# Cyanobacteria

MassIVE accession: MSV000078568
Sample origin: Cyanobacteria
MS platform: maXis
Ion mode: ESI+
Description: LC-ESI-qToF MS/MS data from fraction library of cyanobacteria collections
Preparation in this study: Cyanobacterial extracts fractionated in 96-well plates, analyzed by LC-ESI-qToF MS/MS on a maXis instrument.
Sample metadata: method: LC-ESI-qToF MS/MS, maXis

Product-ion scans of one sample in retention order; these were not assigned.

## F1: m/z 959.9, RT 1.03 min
m/z 275.1 [35] 485.9 [27] 501.0 [25] 583.5 [24] 678.0 [25] 724.7 [21] 734.6 [25] 836.7 [28] 850.7 [28] 907.0 [24] 947.0 [23] 957.8 [24] 958.0 [34] 958.1 [14] 960.0 [999].

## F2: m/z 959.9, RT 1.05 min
m/z 209.1 [60] 566.0 [59] 585.0 [75] 676.8 [56] 719.9 [60] 757.2 [76] 771.7 [47] 801.8 [62] 808.9 [65] 835.6 [62] 838.0 [70] 878.9 [59] 911.8 [69] 922.0 [60] 958.0 [80] 960.0 [999] 960.1 [44].

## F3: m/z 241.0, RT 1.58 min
m/z 90.8 [50] 122.0 [51] 129.0 [56] 134.9 [69] 135.0 [54] 146.9 [69] 153.1 [55] 163.0 [999] 164.0 [112] 165.0 [51] 166.0 [52] 169.0 [56] 181.0 [227] 183.0 [62] 195.2 [48] 207.7 [62] 209.1 [63] 215.9 [59] 225.1 [66] 229.5 [69] 238.9 [51] 239.0 [50] 239.1 [52].

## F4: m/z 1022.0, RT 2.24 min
m/z 389.5 [112] 442.5 [103] 529.5 [87] 551.6 [110] 558.5 [101] 562.9 [90] 569.1 [92] 872.3 [92] 937.6 [54] 944.0 [999] 945.0 [128] 945.1 [81] 946.0 [67].

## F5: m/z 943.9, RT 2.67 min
m/z 273.1 [50] 330.9 [57] 411.9 [50] 422.9 [58] 471.5 [58] 756.7 [51] 780.5 [49] 786.8 [85] 802.7 [54] 803.8 [53] 834.7 [50] 836.7 [54] 837.9 [53] 846.6 [57] 882.2 [50] 940.9 [51] 944.0 [999] 944.1 [111].

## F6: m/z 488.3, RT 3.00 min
m/z 103.5 [20] 137.1 [22] 195.3 [21] 213.2 [17] 234.6 [19] 256.1 [19] 262.2 [18] 264.9 [18] 268.2 [19] 273.1 [18] 274.9 [18] 308.2 [17] 320.9 [19] 338.3 [18] 345.1 [20] 362.1 [17] 413.3 [108] 414.3 [40] 419.0 [19] 432.3 [21] 443.3 [18] 450.5 [19] 453.6 [25] 458.8 [21] 464.2 [18] 468.2 [19] 469.2 [18] 470.3 [47] 470.3 [17] 471.3 [33] 478.6 [20] 485.2 [18] 485.8 [45] 486.3 [34] 488.2 [19] 488.3 [999].

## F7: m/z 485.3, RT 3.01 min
m/z 109.1 [260] 135.1 [339] 158.1 [254] 186.1 [279] 244.9 [266] 249.2 [279] 257.1 [375] 261.1 [309] 299.5 [357] 314.4 [272] 339.3 [272] 344.9 [285] 363.6 [309] 373.9 [351] 406.9 [260] 409.1 [285] 413.3 [745] 413.3 [297] 414.3 [369] 430.3 [285] 431.9 [272] 436.8 [260] 441.3 [327] 448.4 [260] 449.3 [279] 465.8 [309] 466.3 [369] 467.3 [412] 468.4 [309] 470.3 [999] 471.3 [297] 472.5 [291] 476.3 [327] 476.8 [272] 480.9 [321] 485.3 [563].

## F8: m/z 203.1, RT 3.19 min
m/z 50.1 [80] 86.8 [65] 91.1 [81] 107.0 [85] 121.9 [72] 128.0 [98] 132.1 [90] 133.1 [70] 135.0 [91] 145.5 [80] 154.0 [67] 158.0 [91] 158.0 [68] 160.5 [83] 163.0 [155] 164.0 [130] 165.0 [77] 168.9 [86] 176.0 [75] 179.0 [72] 181.0 [132] 181.1 [77] 183.8 [78] 187.1 [70] 188.1 [70] 189.0 [68] 192.0 [93] 192.1 [80] 192.9 [80] 196.9 [75] 199.1 [78] 201.1 [78] 201.1 [156] 203.0 [77] 203.1 [70] 203.1 [999].

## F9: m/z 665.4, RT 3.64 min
m/z 121.1 [70] 147.0 [78] 149.0 [86] 217.0 [72] 233.9 [72] 291.0 [109] 316.9 [88] 361.1 [92] 409.2 [88] 437.2 [84] 444.9 [78] 450.8 [68] 488.8 [86] 491.0 [72] 495.3 [86] 498.0 [74] 509.9 [78] 542.3 [99] 562.8 [78] 564.0 [95] 582.8 [76] 593.6 [86] 599.3 [84] 617.8 [70] 627.9 [80] 628.1 [95] 633.4 [82] 663.3 [92] 665.2 [70] 665.4 [999].

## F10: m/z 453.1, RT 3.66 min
m/z 148.0 [51] 160.9 [45] 241.0 [40] 243.1 [49] 268.9 [40] 290.9 [39] 304.9 [44] 319.2 [37] 326.4 [43] 347.7 [37] 348.9 [36] 374.9 [35] 377.2 [56] 386.7 [37] 393.2 [45] 414.4 [53] 450.1 [45] 451.3 [52] 453.1 [40] 453.2 [999] 453.2 [41] 453.3 [41].

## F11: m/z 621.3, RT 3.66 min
m/z 101.1 [63] 206.0 [57] 215.0 [42] 226.4 [52] 313.9 [54] 331.1 [42] 339.2 [57] 360.2 [46] 363.1 [52] 399.2 [57] 418.8 [42] 421.9 [52] 431.0 [46] 434.9 [43] 435.2 [44] 436.8 [45] 437.2 [130] 438.2 [43] 439.2 [58] 451.9 [45] 457.1 [46] 479.9 [49] 482.4 [71] 494.9 [54] 516.0 [64] 542.8 [49] 601.5 [42] 621.4 [999] 621.5 [52].

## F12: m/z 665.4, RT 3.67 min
m/z 108.0 [52] 195.1 [43] 239.1 [49] 239.1 [38] 319.2 [52] 339.5 [38] 368.9 [41] 437.2 [63] 438.2 [40] 439.2 [46] 454.2 [49] 459.9 [54] 465.9 [51] 467.8 [47] 476.8 [41] 481.3 [40] 508.3 [49] 508.3 [56] 508.6 [48] 520.0 [52] 526.9 [38] 529.9 [50] 550.3 [38] 552.8 [41] 558.9 [38] 560.9 [54] 572.8 [38] 577.0 [46] 585.6 [45] 589.5 [39] 602.3 [45] 602.8 [44] 603.8 [40] 645.6 [43] 649.1 [51] 665.4 [999].
